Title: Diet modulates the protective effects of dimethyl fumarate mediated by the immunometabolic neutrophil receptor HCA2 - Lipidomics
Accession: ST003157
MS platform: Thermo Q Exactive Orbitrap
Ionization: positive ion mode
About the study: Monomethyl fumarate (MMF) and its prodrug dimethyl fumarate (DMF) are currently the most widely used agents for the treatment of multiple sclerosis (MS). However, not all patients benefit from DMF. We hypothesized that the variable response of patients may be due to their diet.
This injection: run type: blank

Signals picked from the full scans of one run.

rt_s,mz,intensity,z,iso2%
1158,746.701,1.2e5,1,12
1158,724.719,7.3e4,1,-
1158,816.710,2.6e4,1,-
1158,986.793,2.3e4,-,-
1158,2109.577,2.2e4,1,-
1160,783.649,2.4e5,1,-
1160,778.694,1.9e5,1,-
1160,662.908,6.2e4,-,-
1160,772.716,5.9e4,1,-
1160,898.714,4.1e4,1,-
1160,694.615,3.6e4,1,-
1160,916.798,3.2e4,-,-
1160,1064.305,2.9e4,2,-
1160,732.724,2.7e4,-,-
1160,1030.823,2.6e4,-,-
1160,617.547,2.1e4,-,-
1161,770.853,9.7e4,-,-
1161,776.711,3.9e4,-,-
1161,744.684,3.5e4,-,-
1161,1129.005,2.8e4,1,-
1161,587.554,2.5e4,-,-
1161,754.730,2.3e4,-,-
1161,881.730,2.1e4,-,-
1163,609.535,3.4e4,-,-
1164,1001.737,2.2e5,1,29
1164,714.675,2.9e4,-,-
1165,1023.719,1.9e5,1,22
1165,809.664,1.7e5,1,-
1165,894.754,3.3e4,-,-
1166,804.709,1.3e5,1,-
1166,838.751,2.4e4,-,-
1166,887.697,2.3e4,-,-
1166,948.818,2.2e4,-,-
1168,634.877,1.4e5,-,-
1168,1206.812,2.1e4,-,-
1169,629.589,2.4e4,-,-
1170,1005.759,1.1e5,1,22
1170,1000.804,1.1e5,1,15
1170,628.589,3.5e4,-,-
1170,633.543,3.1e4,-,-
1170,2184.589,3.0e4,1,97
1173,929.566,1.9e5,1,52
1173,717.565,8.9e4,1,-
1173,898.716,3.8e4,-,-
1173,549.508,3.3e4,-,-
1174,761.607,4.6e4,1,-
1174,846.842,3.8e4,-,-
1174,467.410,3.2e4,-,-
1176,934.859,5.1e4,-,-
1176,810.717,4.3e4,1,-
1176,815.675,3.8e4,1,-
1176,942.780,2.9e4,-,-
1176,941.779,2.3e4,-,-
1177,1056.820,5.9e4,-,-
1179,703.621,1.2e5,1,-
1179,787.622,4.9e4,1,-
1179,1098.811,2.4e4,-,-
1179,1100.763,2.2e4,-,-
1179,493.426,2.1e4,-,-
1180,703.549,1.0e5,1,-
1180,891.669,8.1e4,1,23
1180,945.809,4.4e4,1,-
1180,716.689,4.3e4,-,-
1180,1124.808,4.3e4,-,-
1180,694.708,2.9e4,-,-
1180,729.638,2.7e4,-,-
1180,835.680,2.6e4,1,-
1180,832.798,2.3e4,-,-
1180,930.777,2.2e4,-,-
1180,1048.786,2.1e4,-,-
1181,1138.322,3.4e4,2,-
1181,775.680,2.8e4,-,-
1181,830.726,2.5e4,1,-
1181,2261.602,2.3e4,-,-
1181,1140.319,2.2e4,-,-
1181,1141.797,2.2e4,-,-
1183,789.658,9.2e4,1,-
1183,760.714,7.1e4,1,-
1183,784.702,6.5e4,1,-
1183,738.734,4.5e4,1,-
1183,790.724,4.1e4,-,-
1183,991.806,2.7e4,-,-
1183,618.571,2.6e4,-,-
1183,709.827,2.5e4,-,-
1183,941.821,2.3e4,-,-
1184,813.637,7.7e4,1,-
1184,885.674,5.0e4,1,-
1184,922.762,3.5e4,-,-
1184,954.751,3.0e4,-,-
1184,880.718,3.0e4,-,-
1184,768.744,3.0e4,-,-
1184,948.784,3.0e4,1,-
1184,863.691,2.1e4,-,-
1184,927.727,2.1e4,-,-
1186,775.623,3.0e4,-,-
1186,481.425,2.7e4,-,-
1186,519.440,2.3e4,-,-
1186,1260.780,2.1e4,-,-
1187,866.781,6.6e4,1,-
1187,728.690,5.1e4,-,-
1187,902.715,2.7e4,-,-
1187,688.697,2.1e4,-,-
1188,918.813,4.2e4,1,-
1188,897.756,3.6e4,-,-
1188,980.801,2.2e4,-,-
1190,923.768,5.6e4,-,-
1190,839.653,4.6e4,1,-
1190,953.742,3.2e4,-,-
1191,717.636,7.3e4,1,-
1191,1176.334,4.3e4,1,-
1191,1175.331,3.0e4,-,-
1191,1176.831,2.9e4,-,-
1191,824.734,2.8e4,-,-
1193,362.926,3.3e4,-,-
1194,414.270,3.9e4,-,-
1195,617.568,4.6e4,-,-
1195,1019.839,2.4e4,-,-
1196,901.725,2.5e5,1,-
1196,1438.443,2.5e5,-,-
1196,896.768,2.4e5,1,-
1196,757.631,1.7e5,1,-
1196,752.676,1.5e5,1,-
1196,894.846,3.8e4,-,-
1196,910.770,2.7e4,-,-
1196,917.700,2.6e4,-,-
1196,1131.767,2.6e4,-,-
1196,932.793,2.1e4,-,-
1198,1003.583,8.5e4,1,68
1198,974.816,5.3e4,-,-
1198,962.835,3.4e4,-,-
1199,693.542,8.0e4,1,-
1199,688.588,4.7e4,-,-
1199,1212.841,4.6e4,-,-
1199,642.603,3.7e4,1,-
1199,521.397,2.9e4,-,-
1199,507.440,2.8e4,-,-
1199,951.851,2.2e4,-,-
1201,444.930,1.9e5,-,-
1201,730.704,1.2e5,1,-
1201,708.722,8.8e4,1,-
1201,801.636,5.3e4,1,-
1201,905.686,4.7e4,1,-
1201,1042.804,4.1e4,-,-
1201,1182.767,4.0e4,-,-
1201,982.784,2.3e4,-,-
1201,608.936,2.2e4,-,-
1202,844.740,1.3e5,1,-
1202,849.694,1.3e5,1,-
1202,827.653,6.6e4,1,-
1202,1073.810,2.7e4,-,-
1202,908.860,2.5e4,-,-
1202,357.148,2.2e4,-,-
1202,1087.824,2.1e4,-,-
1202,433.365,2.1e4,-,-
1203,774.730,1.3e5,1,18
1203,752.748,9.3e4,1,-
1203,957.765,2.8e4,-,-
1203,974.719,2.6e4,1,-
1203,772.715,2.2e4,-,-
1205,723.842,3.1e4,-,-
1205,702.664,2.7e4,-,-
1205,938.841,2.5e4,-,-
1205,565.518,2.5e4,-,-
1206,1249.854,5.0e4,1,-
1206,533.455,3.7e4,-,-
1206,742.705,3.6e4,-,-
1206,853.668,2.7e4,-,-
1206,743.652,2.1e4,-,-
1206,815.876,2.1e4,-,-
1207,747.080,2.3e4,-,-
1207,526.431,2.3e4,-,-
1209,1512.462,2.4e5,1,-
1209,978.803,6.4e4,-,-
1209,801.766,3.7e4,-,-
1209,1036.759,2.6e4,-,-
1209,1029.836,2.5e4,-,-
1210,856.843,4.7e4,-,-
1210,834.792,2.6e4,-,-
1212,1286.359,4.4e4,2,-
1212,1049.763,2.4e4,-,-
1212,340.158,2.1e4,-,-
1212,1063.779,2.1e4,-,-
1213,495.440,1.9e5,1,-
1213,950.801,1.3e5,1,-
1213,1005.826,6.9e4,1,-
1213,874.868,5.1e4,-,-
1213,591.495,2.3e4,-,-
1213,504.885,2.1e4,-,-
1214,706.851,1.1e5,-,-
1214,789.636,1.0e5,1,-
1214,924.785,1.0e5,1,-
1214,955.757,1.0e5,1,-
1214,929.740,8.1e4,1,-
1214,708.849,3.4e4,-,-
1214,713.679,3.2e4,-,-
1214,572.874,3.0e4,-,-
1214,337.074,3.0e4,-,-
1214,745.594,2.8e4,-,-
1214,629.377,2.4e4,-,-
1214,940.797,2.4e4,-,-
1214,522.513,2.3e4,-,-
1216,863.710,9.8e4,1,-
1216,919.702,5.9e4,1,-
1216,924.830,4.6e4,-,-
1216,903.819,2.6e4,-,-
1216,744.911,2.5e4,-,-
1216,832.240,2.2e4,-,-
1217,521.456,2.0e5,1,-
1217,815.652,1.4e5,1,-
1217,905.731,1.1e5,-,-
1217,858.755,8.6e4,1,-
1217,673.630,6.1e4,-,-
1217,731.579,5.0e4,-,-
1217,683.600,4.9e4,-,-
1217,633.614,4.5e4,-,-
1217,1324.868,4.3e4,-,-
1217,859.815,3.5e4,-,-
1217,646.600,3.3e4,-,-
1217,681.484,3.0e4,-,-
1217,371.315,2.8e4,-,-
1217,422.882,2.4e4,-,-
1217,862.758,2.4e4,-,-
1219,705.581,2.4e5,1,15
1219,1586.478,2.3e5,1,-
1219,696.627,1.1e5,1,-
1219,656.618,9.9e4,1,-
1219,700.626,9.9e4,1,-
1219,458.946,8.2e4,-,-
1219,722.738,5.7e4,-,-
1219,583.880,5.2e4,-,-
1219,661.573,4.3e4,-,-
1219,744.854,3.8e4,-,-
1219,1114.777,3.6e4,-,-
1219,907.772,3.2e4,-,-
1219,490.425,3.2e4,-,-
1219,838.748,3.1e4,1,-
1219,568.922,3.0e4,-,-
1219,612.863,2.4e4,-,-
1219,437.874,2.2e4,-,-
1219,919.814,2.2e4,-,-
1220,841.668,1.9e5,1,-
1220,648.893,1.4e5,-,-
1220,547.471,1.3e5,1,-
1220,731.651,9.8e4,1,-
1220,988.832,8.3e4,-,-
1220,744.719,7.1e4,-,-
1220,760.824,7.0e4,-,-
1220,788.744,6.3e4,1,-
1220,787.843,4.4e4,-,-
1220,529.908,3.4e4,-,-
1220,1059.791,2.7e4,-,-
1220,369.351,2.3e4,-,-
1221,575.502,1.7e5,1,-
1221,852.856,1.3e5,-,-
1221,1409.093,8.0e4,1,-
1221,1392.066,5.0e4,1,-
1221,371.241,3.8e4,-,-
1221,718.734,3.8e4,-,-
1221,621.599,3.4e4,-,-
1221,626.846,3.4e4,-,-
1221,1437.032,3.2e4,-,-
1221,689.674,3.2e4,-,-
1223,894.809,1.5e5,1,-
1223,867.682,7.6e4,1,-
1223,901.778,4.6e4,-,-
1223,1361.877,3.9e4,2,-
1223,1032.773,3.8e4,-,-
1223,584.892,3.4e4,-,-
1223,832.797,3.4e4,-,-
1223,537.506,3.2e4,-,-
1224,756.720,8.1e4,-,-
1224,757.722,6.5e4,-,-
1224,733.871,4.4e4,-,-
1224,716.727,4.3e4,-,-
1224,641.839,3.2e4,-,-
1224,587.865,2.8e4,-,-
1224,376.942,2.7e4,-,-
1225,905.747,1.3e5,-,-
1225,1068.879,8.1e4,1,-
1225,526.933,8.0e4,-,-
1225,624.848,7.8e4,-,-
1225,1002.848,5.2e4,-,-
1225,635.576,4.7e4,-,-
1225,603.533,4.6e4,-,-
1225,765.673,4.6e4,-,-
1225,923.818,4.4e4,-,-
1225,885.898,4.2e4,-,-
1225,579.533,4.0e4,-,-
1225,1415.049,3.6e4,-,-
1225,640.859,3.4e4,-,-
1227,1660.497,2.0e5,-,-
1227,917.740,2.0e5,-,-
1227,819.729,1.1e5,-,-
1227,691.671,6.6e4,-,-
1227,869.560,6.4e4,-,-
1227,720.866,5.4e4,-,-
1227,577.552,4.6e4,-,-
1227,1070.836,4.5e4,-,-
1227,929.923,4.4e4,-,-
1227,1046.791,4.3e4,1,-
1227,719.855,4.2e4,-,-
1227,1060.803,3.9e4,-,-
1227,599.502,3.6e4,-,-
1227,682.805,3.5e4,-,-
1227,762.819,3.3e4,-,-
1227,465.428,3.0e4,-,-
1227,570.457,2.8e4,-,-
1227,580.516,2.4e4,-,-
1228,509.456,2.5e5,1,-
1228,814.774,1.2e5,-,-
1228,803.652,1.0e5,1,-
1228,836.712,8.0e4,-,-
1228,916.795,4.0e4,-,-
1228,605.585,3.9e4,-,-
1228,679.091,3.9e4,-,-
1228,652.878,3.8e4,-,-
1228,565.537,3.6e4,-,-
1228,941.817,3.2e4,-,-
1228,674.632,3.1e4,-,-
1228,558.858,3.1e4,-,-
1228,560.846,3.1e4,-,-
1228,693.107,3.0e4,-,-
1228,968.770,3.0e4,-,-
1228,546.832,3.0e4,-,-
1230,316.189,2.2e5,1,-
1230,420.885,6.7e4,-,-
1230,634.640,6.6e4,-,-
1230,902.817,5.0e4,-,-
1230,578.576,4.7e4,-,-
1230,1399.387,3.9e4,-,-
1230,995.790,3.9e4,-,-
1230,299.061,3.5e4,-,-
1230,623.540,3.2e4,-,-
1230,884.812,3.2e4,-,-
1230,394.346,2.9e4,-,-
1230,481.442,2.5e4,-,-
1230,957.953,2.5e4,-,-
1230,617.512,2.1e4,-,-
1231,535.471,2.2e5,-,-
1231,918.744,1.2e5,1,-
1231,638.864,8.4e4,-,-
1231,1435.897,7.0e4,-,-
1231,521.511,6.6e4,-,-
1231,830.670,6.2e4,-,-
1231,824.514,5.9e4,-,-
1231,579.513,5.5e4,-,-
1231,729.690,5.3e4,-,-
1231,565.517,5.1e4,-,-
1231,690.702,4.4e4,-,-
1231,629.377,4.3e4,-,-
1231,896.800,4.2e4,-,-
1231,355.069,4.2e4,-,-
1231,521.490,4.0e4,-,-
1231,550.545,3.9e4,-,-
1231,901.892,3.9e4,-,-
1231,549.522,3.8e4,-,-
1231,883.860,3.3e4,-,-
1231,777.811,3.3e4,-,-
1231,757.667,3.1e4,-,-
1231,523.452,3.1e4,-,-
1231,556.443,2.8e4,-,-
1231,969.989,2.8e4,-,-
1231,750.796,2.7e4,-,-
1231,881.758,2.2e4,-,-
1233,594.921,6.7e4,-,-
1233,856.687,5.7e4,-,-
1233,1033.788,5.3e4,-,-
1233,493.479,5.1e4,-,-
1233,701.660,5.0e4,1,-
1233,869.847,4.9e4,-,-
1233,745.666,4.9e4,-,-
1233,694.832,4.4e4,-,-
1233,493.459,4.3e4,-,-
1233,992.817,4.3e4,-,-
1233,661.644,4.2e4,-,-
1233,595.508,4.2e4,-,-
1233,665.883,4.0e4,-,-
1233,597.895,4.0e4,-,-
1233,1030.820,3.7e4,-,-
1233,578.521,3.1e4,-,-
1233,568.479,2.9e4,-,-
1234,906.827,8.1e4,-,-
1234,276.196,6.2e4,-,-
1234,663.607,4.7e4,-,-
1234,855.830,4.1e4,-,-
1234,964.786,4.0e4,-,-
1234,611.105,3.5e4,-,-
1235,931.753,2.3e5,-,-
1251,1653.488,2.1e5,-,-
1252,2031.591,2.4e5,-,-
1252,634.875,1.6e5,-,-
1252,813.693,1.6e5,-,-
1252,932.760,1.1e5,-,-
1252,838.836,9.7e4,-,-
1253,813.761,1.5e5,-,-
1253,665.460,7.3e4,-,-
1253,680.480,7.0e4,-,-
1253,847.756,6.3e4,-,-
1253,923.847,6.2e4,-,-
1253,858.702,6.1e4,-,-
